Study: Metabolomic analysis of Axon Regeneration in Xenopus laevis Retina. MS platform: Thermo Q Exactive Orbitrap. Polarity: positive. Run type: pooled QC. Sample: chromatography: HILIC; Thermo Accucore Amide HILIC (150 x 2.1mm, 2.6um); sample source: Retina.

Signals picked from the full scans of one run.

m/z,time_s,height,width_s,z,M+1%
146.1175,866,5.5e5,4,1,9
277.1138,866,5.5e5,4,1,19
331.2087,866,5.3e5,4,1,16
75.1005,866,5.2e5,4,-,-
304.2996,866,4.5e5,4,1,22
83.0610,866,4.4e5,4,1,5
87.1004,866,4.3e5,4,-,-
132.1020,866,4.3e5,4,1,9
282.3153,866,3.8e5,4,1,23
256.2996,866,3.6e5,4,1,19
125.1075,866,3.5e5,4,1,8
313.1982,866,3.3e5,4,-,-
217.1045,866,2.9e5,4,-,-
300.3258,866,2.8e5,4,1,15
79.9903,866,2.7e5,4,-,-
279.0837,866,2.7e5,4,1,21
305.1568,866,2.6e5,4,1,13
103.0952,866,2.6e5,4,-,-
95.0609,866,2.3e5,4,-,-
360.3620,866,2.0e5,4,1,28
261.1307,866,2.0e5,4,-,-
337.1460,866,1.9e5,4,1,19
371.0919,866,1.9e5,4,1,21
333.3341,866,1.8e5,4,-,-
349.1829,866,1.7e5,4,1,17
100.1125,866,1.5e5,4,-,-
127.1231,866,1.4e5,4,-,-
296.2946,866,1.4e5,4,-,-
118.1229,866,1.4e5,4,-,-
97.0765,866,1.3e5,4,-,-
387.0868,866,1.3e5,4,1,26
393.2090,866,1.3e5,4,-,-
106.0460,866,1.3e5,4,-,-
597.3396,866,1.3e5,4,1,36
123.0793,866,1.3e5,4,-,-
641.3656,866,1.2e5,4,1,30
271.1513,866,1.2e5,4,-,-
116.1072,866,1.2e5,4,-,-
114.1280,866,1.1e5,4,-,-
105.1044,866,1.1e5,4,-,-
81.0454,866,1.0e5,4,-,-
537.3393,866,1.0e5,4,1,43
167.1542,866,1.0e5,4,-,-
685.3921,866,9.8e4,4,1,28
101.1078,866,9.7e4,4,-,-
346.3101,866,9.6e4,4,-,-
553.3132,866,9.5e4,4,1,30
581.3655,866,9.5e4,4,1,36
312.2894,866,9.3e4,4,-,-
625.3917,866,8.7e4,4,1,45
437.2353,866,8.6e4,4,-,-
365.1569,866,8.5e4,4,-,-
405.0529,866,8.5e4,5,-,-
350.1664,866,8.2e4,4,-,-
332.3307,876,1.3e6,4,1,23
353.1449,876,1.3e6,4,1,29
298.3101,876,1.0e6,4,1,21
331.2087,876,9.5e5,4,1,17
277.1138,876,9.5e5,4,1,20
146.1175,876,8.9e5,4,1,7
83.0610,876,8.7e5,4,-,-
304.2995,876,7.9e5,4,1,23
88.1126,876,7.6e5,4,-,-
132.1019,876,7.3e5,4,1,7
282.3152,876,7.3e5,4,1,18
217.1045,876,6.6e5,4,1,8
79.9903,876,6.4e5,4,-,-
256.2996,876,6.3e5,4,1,17
313.1981,876,5.7e5,4,1,18
279.0837,876,5.5e5,4,1,19
300.3258,876,5.0e5,4,1,23
305.1567,876,4.9e5,4,1,14
337.1460,876,4.3e5,4,1,16
261.1306,876,4.1e5,4,1,12
203.1753,876,4.0e5,4,1,11
371.0918,876,3.7e5,4,1,17
349.1829,876,3.7e5,4,-,-
215.1252,876,3.6e5,4,1,8
360.3620,876,3.0e5,4,1,33
387.0867,876,2.9e5,4,1,24
127.1231,876,2.7e5,4,-,-
296.2945,876,2.7e5,4,1,16
393.2090,876,2.7e5,4,1,25
118.1228,876,2.4e5,4,-,-
537.3392,876,2.3e5,4,1,33
271.1513,876,2.3e5,4,1,11
493.3130,876,2.3e5,4,1,33
155.1444,876,2.2e5,4,-,-
87.1003,876,2.2e5,4,-,-
581.3654,876,2.1e5,4,-,-
597.3395,876,2.1e5,4,1,23
346.3101,876,2.0e5,4,1,24
167.1542,876,2.0e5,4,-,-
641.3656,876,2.0e5,4,1,37
495.0901,876,1.9e5,4,1,30
268.2115,876,1.9e5,4,-,-
226.9513,876,1.8e5,4,-,-
342.1014,876,1.7e5,4,1,23
553.3133,876,1.7e5,4,-,-
116.1072,876,1.6e5,4,-,-
251.1850,876,1.6e5,4,-,-
437.2353,876,1.6e5,4,-,-
625.3916,876,1.6e5,4,-,-
193.1335,876,1.5e5,4,-,-
119.1181,876,1.5e5,4,-,-
365.1569,876,1.5e5,4,-,-
141.1385,876,1.5e5,4,-,-
350.1664,876,1.5e5,4,-,-
255.1565,876,1.5e5,4,-,-
685.3918,876,1.5e5,4,-,-
511.0851,876,1.4e5,4,1,22
409.1830,876,1.4e5,4,-,-
87.0922,876,1.3e5,4,-,-
289.1408,876,1.3e5,4,-,-
312.2893,876,1.3e5,4,-,-
160.1331,876,1.3e5,4,-,-
405.0529,876,1.3e5,4,-,-
479.0952,876,1.3e5,4,-,-
341.2659,876,1.3e5,4,-,-
380.2133,876,1.2e5,4,1,27
95.0608,876,1.2e5,4,-,-
270.2789,876,1.2e5,4,-,-
321.1306,876,1.2e5,4,-,-
301.0750,876,1.2e5,4,-,-
329.1931,876,1.1e5,4,-,-
330.3151,876,1.1e5,4,-,-
408.2447,876,1.1e5,4,-,-
202.1800,876,1.1e5,4,-,-
259.1513,876,1.1e5,4,-,-
348.3256,876,1.1e5,4,-,-
449.2868,876,1.0e5,4,-,-
245.1357,876,9.9e4,4,-,-
481.2615,876,9.8e4,4,-,-
100.1125,876,9.5e4,4,-,-
155.1541,876,9.5e4,4,-,-
318.2920,876,9.1e4,4,-,-
318.2788,876,8.8e4,4,-,-
314.3050,876,8.7e4,4,-,-
371.2400,876,8.6e4,4,-,-
453.2091,876,8.6e4,4,-,-
254.2840,876,8.3e4,4,-,-
355.2814,876,8.3e4,4,-,-
158.1539,876,8.2e4,4,-,-
217.1046,880,1.3e6,4,-,-
300.3259,880,1.3e6,4,1,20
279.0839,880,1.2e6,4,1,21
305.1569,880,1.2e6,4,1,12
95.0609,880,1.1e6,5,-,-
203.1754,880,1.1e6,4,1,8
261.1308,880,1.0e6,4,-,-
130.1591,880,1.0e6,4,1,8
103.0952,880,9.6e5,6,-,-
371.0921,880,8.9e5,4,1,27
349.1831,880,8.9e5,4,-,-
360.3622,880,8.7e5,4,1,29
337.1462,880,8.5e5,4,-,-
139.1230,880,8.1e5,4,-,-
97.0765,880,7.9e5,4,-,-
196.2059,880,7.7e5,4,1,16
296.2947,880,7.4e5,3,1,16
389.1773,880,7.1e5,4,1,29
155.1445,880,7.0e5,4,-,-
100.1126,880,6.9e5,4,-,-
118.1229,880,6.7e5,4,-,-
127.1231,880,6.3e5,4,-,-
215.1254,880,6.2e5,4,-,-
493.3133,880,6.2e5,4,1,19
387.0869,880,5.8e5,4,1,25
576.4102,880,5.7e5,4,1,36
620.4366,880,5.6e5,4,1,31
532.3840,880,5.6e5,4,1,25
597.3397,880,5.6e5,4,1,33
393.2092,880,5.5e5,4,1,21
296.2429,880,5.5e5,4,-,-
116.1073,880,5.4e5,4,-,-
141.1386,880,5.4e5,4,-,-
308.2428,880,5.3e5,4,1,10
105.1044,880,5.3e5,6,-,-
167.1543,880,5.2e5,4,-,-
344.2277,880,5.0e5,4,-,-
391.1930,880,4.9e5,4,1,25
537.3396,880,4.9e5,4,1,38
119.1182,880,4.9e5,4,-,-
271.1514,880,4.8e5,4,-,-
336.2742,880,4.7e5,4,1,21
346.3102,880,4.7e5,4,1,23
495.0904,880,4.7e5,4,1,25
182.1903,880,4.6e5,4,-,-
114.1280,880,4.6e5,4,-,-
641.3659,880,4.6e5,5,1,37
553.3136,880,4.5e5,5,1,27
268.2117,880,4.5e5,4,1,12
101.1078,880,4.4e5,6,-,-
81.0454,880,4.4e5,4,-,-
153.1386,880,4.2e5,4,-,-
581.3659,880,4.2e5,4,1,41
437.2354,880,4.1e5,4,1,19
625.3920,880,4.1e5,4,1,32
123.0793,880,4.0e5,4,-,-
251.1852,880,4.0e5,4,-,-
388.2538,880,4.0e5,4,-,-
685.3923,880,4.0e5,5,1,38
300.2015,880,3.9e5,4,-,-
405.0531,880,3.8e5,5,-,-
226.9514,880,3.8e5,6,-,-
106.0461,880,3.8e5,5,-,-
664.4626,880,3.8e5,4,1,39
350.1666,880,3.8e5,4,-,-
365.1569,880,3.7e5,10,-,-
160.1332,880,3.6e5,4,-,-
312.2893,880,3.5e5,9,1,24
193.1336,880,3.3e5,4,-,-
278.0670,880,3.3e5,6,-,-
270.2789,880,3.3e5,9,-,-
453.2094,880,3.3e5,5,-,-
380.2135,880,3.2e5,4,-,-
409.1832,880,3.2e5,4,-,-
301.0749,880,3.1e5,10,-,-
155.1542,880,3.1e5,4,-,-
326.2534,880,2.9e5,4,-,-
329.1932,880,2.9e5,4,-,-
106.0655,880,2.9e5,6,-,-
708.4890,880,2.8e5,4,1,45
509.2872,880,2.8e5,7,-,-
330.3153,880,2.8e5,5,-,-
240.1804,880,2.8e5,4,-,-
342.3363,880,2.7e5,9,-,-
289.1410,880,2.7e5,4,-,-
74.0720,880,2.7e5,7,-,-
729.4179,880,2.7e5,6,-,-
479.0956,880,2.7e5,4,-,-
669.4183,880,2.7e5,4,1,32
280.2997,880,2.6e5,5,-,-
449.2873,880,2.6e5,5,-,-
259.1514,880,2.6e5,7,-,-
432.2801,880,2.6e5,4,-,-
557.1791,880,2.6e5,4,-,-
254.2841,880,2.5e5,5,-,-
342.1014,880,2.5e5,9,-,-
302.2840,880,2.5e5,6,-,-
321.1309,880,2.5e5,4,-,-
318.2919,880,2.5e5,6,-,-
354.2846,880,2.5e5,4,-,-
389.2506,880,2.5e5,4,-,-
318.2788,880,2.4e5,7,-,-
481.2616,880,2.4e5,4,1,4
488.3579,880,2.4e5,4,1,31
245.1359,880,2.4e5,5,-,-
90.0919,880,2.3e5,6,-,-
371.2402,880,2.3e5,4,-,-
476.3065,880,2.3e5,4,-,-
108.0811,880,2.3e5,6,-,-
256.1752,880,2.3e5,4,-,-
328.2327,880,2.2e5,4,-,-
497.2356,880,2.2e5,5,-,-
94.0656,880,2.2e5,8,-,-
144.1383,880,2.1e5,6,-,-
425.2869,880,2.1e5,9,-,-
403.1931,880,2.1e5,4,-,-
348.3258,880,2.1e5,10,-,-
212.1492,880,2.0e5,5,-,-
602.2370,880,1.9e5,4,1,41
474.2917,880,1.9e5,4,-,-
116.1436,880,1.9e5,7,-,-
150.1277,880,1.9e5,10,-,-
567.3290,880,1.9e5,8,-,-
81.9884,880,1.9e5,6,-,-
630.2684,880,1.8e5,4,-,-
322.1350,880,1.8e5,7,-,-
368.3519,880,1.8e5,6,-,-
158.1539,880,1.8e5,5,-,-
183.1623,880,1.8e5,4,-,-
202.1800,880,1.7e5,9,-,-
347.1827,880,1.7e5,10,-,-
122.0966,880,1.7e5,6,-,-
205.1909,880,1.7e5,10,-,-
320.2945,880,1.7e5,6,-,-
141.1022,880,1.6e5,10,-,-
373.2195,880,1.6e5,5,-,-
188.1644,880,1.5e5,6,-,-
250.2011,880,1.5e5,8,-,-
172.1694,880,1.5e5,9,-,-
372.2588,880,1.5e5,4,-,-
293.0450,880,1.5e5,6,-,-
157.1700,880,1.5e5,4,-,-
174.1852,880,1.5e5,5,-,-
129.1387,880,1.5e5,6,-,-
233.0783,880,1.4e5,10,-,-
507.3288,880,1.4e5,4,-,-
326.3779,880,1.4e5,9,-,-
222.1698,880,1.4e5,7,-,-
193.1813,880,1.4e5,6,-,-
752.5157,880,1.4e5,4,-,-
444.3315,880,1.4e5,4,-,-
460.2757,880,1.4e5,4,-,-
551.2527,880,1.4e5,7,-,-
186.1852,880,1.4e5,5,-,-
272.2945,880,1.4e5,6,-,-
773.4440,880,1.4e5,12,-,-
417.2086,880,1.3e5,4,1,5
315.1775,880,1.3e5,9,-,-
378.1975,880,1.3e5,9,-,-
407.0500,880,1.3e5,5,-,-
368.4248,880,1.3e5,7,-,-
231.1201,880,1.3e5,10,-,-
546.3994,880,1.3e5,4,-,-
597.1315,880,1.3e5,5,-,-
355.2814,880,1.3e5,9,-,-
590.4258,880,1.2e5,4,-,-
405.2606,880,1.2e5,10,-,-
339.1295,880,1.2e5,5,-,-
516.3888,880,1.2e5,4,-,-
173.0785,880,1.2e5,4,-,-
158.1175,880,1.2e5,10,-,-
472.3629,880,1.2e5,4,-,-
416.2852,880,1.2e5,4,-,-
639.4074,880,1.1e5,5,-,-
374.3415,880,1.1e5,4,-,-
551.3546,880,1.1e5,13,-,-
595.3809,880,1.1e5,8,-,-
713.4442,880,1.1e5,4,-,-
796.5415,880,1.1e5,4,-,-
611.3557,880,1.1e5,8,-,-
270.3154,880,1.0e5,4,-,-
571.1212,880,1.0e5,14,-,-
355.1151,880,1.0e5,3,-,-
169.1699,880,1.0e5,9,-,-
200.2008,880,9.9e4,12,-,-
366.2846,880,9.6e4,4,-,-
106.0867,880,9.4e4,5,-,-
242.2839,880,9.4e4,10,-,-
257.1360,880,9.4e4,4,-,-
329.1722,880,9.4e4,10,-,-
233.2013,880,9.3e4,5,-,-
169.1335,880,9.1e4,4,-,-
228.2320,880,9.1e4,10,-,-
678.4784,880,9.0e4,5,-,-
487.3597,880,8.8e4,12,-,-
242.2477,880,8.8e4,5,-,-
380.3365,880,8.6e4,9,-,-
109.0764,880,8.6e4,8,-,-
316.3207,880,8.3e4,6,-,-
88.1125,884,1.3e6,4,-,-
146.1174,884,1.1e6,4,-,-
304.2993,884,1.0e6,4,-,-
132.1018,884,1.0e6,4,-,-
79.9903,884,9.7e5,4,-,-
313.1979,884,9.0e5,4,-,-
282.3150,884,8.8e5,4,-,-
217.1043,884,8.6e5,4,-,-
144.9820,884,7.6e5,4,-,-
256.2994,884,7.4e5,4,-,-
203.1752,884,7.4e5,4,-,-
296.2426,884,6.8e5,4,1,17
300.3256,884,6.7e5,4,-,-
305.1565,884,6.6e5,4,1,19
337.1457,884,6.6e5,4,1,21
389.1770,884,6.4e5,4,1,28
215.1251,884,6.2e5,4,-,-
391.1927,884,6.2e5,4,1,27
371.0916,884,5.1e5,4,-,-
349.1827,884,4.7e5,4,-,-
261.1304,884,4.6e5,4,-,-
87.1003,884,4.6e5,4,-,-
350.1661,884,4.5e5,5,-,-
139.1228,884,4.5e5,4,-,-
251.1849,884,4.3e5,4,-,-
146.9801,884,4.2e5,4,-,-
493.3127,884,4.1e5,4,-,-
308.2425,884,4.1e5,4,-,-
360.3617,884,4.1e5,4,-,-
557.1785,884,3.9e5,4,1,41
296.2942,884,3.8e5,4,-,-
153.1384,884,3.7e5,4,-,-
114.1108,884,3.7e5,4,-,-
393.2086,884,3.7e5,4,-,-
240.1801,884,3.6e5,4,-,-
127.1230,884,3.6e5,8,-,-
344.2273,884,3.5e5,4,-,-
118.1227,884,3.5e5,4,-,-
271.1511,884,3.5e5,4,-,-
388.2532,884,3.5e5,4,1,33
387.0863,884,3.3e5,4,1,38
336.2737,884,3.3e5,4,-,-
300.2012,884,3.3e5,4,-,-
97.0764,884,3.2e5,4,-,-
602.2359,884,3.2e5,4,1,46
268.2114,884,3.2e5,4,-,-
495.0897,884,3.1e5,4,-,-
537.3391,884,3.1e5,4,-,-
87.0922,884,3.1e5,4,-,-
511.0849,884,2.9e5,5,-,-
630.2676,884,2.9e5,5,1,38
155.1443,884,2.8e5,5,-,-
380.2132,884,2.8e5,4,1,34
581.3648,884,2.8e5,4,1,55
167.1541,884,2.7e5,4,-,-
408.2442,884,2.7e5,6,-,-
193.1334,884,2.6e5,4,-,-
173.0782,884,2.6e5,4,-,-
